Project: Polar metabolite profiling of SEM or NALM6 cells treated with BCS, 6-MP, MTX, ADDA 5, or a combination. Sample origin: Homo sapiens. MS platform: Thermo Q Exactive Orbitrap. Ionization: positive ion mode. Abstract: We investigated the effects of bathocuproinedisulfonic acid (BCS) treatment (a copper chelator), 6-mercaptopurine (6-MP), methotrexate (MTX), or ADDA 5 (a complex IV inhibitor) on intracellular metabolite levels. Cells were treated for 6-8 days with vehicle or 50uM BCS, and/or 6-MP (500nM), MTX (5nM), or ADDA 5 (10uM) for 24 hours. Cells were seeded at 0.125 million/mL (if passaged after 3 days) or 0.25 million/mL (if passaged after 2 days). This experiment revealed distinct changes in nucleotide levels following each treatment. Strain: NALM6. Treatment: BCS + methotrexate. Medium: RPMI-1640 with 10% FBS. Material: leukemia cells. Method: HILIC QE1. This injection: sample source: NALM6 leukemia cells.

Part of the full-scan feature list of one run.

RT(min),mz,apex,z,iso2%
14.39,302.243,6.6e4,-,-
14.39,143.081,6.5e4,-,-
14.39,227.102,4.4e4,-,-
14.39,244.932,4.1e4,-,-
14.39,160.133,4.0e4,-,-
14.39,118.122,4.0e4,-,-
14.39,167.034,3.6e4,-,-
14.39,169.085,3.1e4,-,-
14.42,180.086,5.8e5,-,-
14.42,102.128,2.2e5,-,-
14.42,115.123,1.4e5,-,-
14.42,191.164,8.0e4,-,-
14.42,157.170,6.6e4,-,-
14.42,153.090,4.0e4,-,-
14.42,117.138,3.9e4,-,-
14.42,208.045,3.3e4,-,-
14.45,75.055,7.6e5,-,-
14.45,120.065,2.9e5,-,-
14.45,72.081,1.5e5,-,-
14.45,117.113,5.9e4,-,-
14.45,322.992,4.7e4,-,-
14.45,159.168,4.7e4,-,-
14.45,189.196,4.3e4,-,-
14.45,203.223,3.9e4,-,-
14.47,439.224,5.5e4,-,-
14.47,234.917,5.0e4,-,-
14.47,157.060,4.5e4,-,-
14.47,566.016,4.2e4,-,-
14.47,175.071,3.2e4,-,-
14.53,215.223,3.5e4,-,-
14.56,116.107,1.0e5,-,-
14.56,159.076,9.8e4,-,-
14.56,118.079,6.5e4,-,-
14.56,343.147,5.6e4,-,-
14.56,173.092,5.5e4,-,-
14.56,226.159,4.0e4,-,-
14.56,338.341,3.9e4,-,-
14.56,206.044,3.7e4,-,-
14.56,113.034,3.6e4,-,-
14.56,273.032,3.4e4,-,-
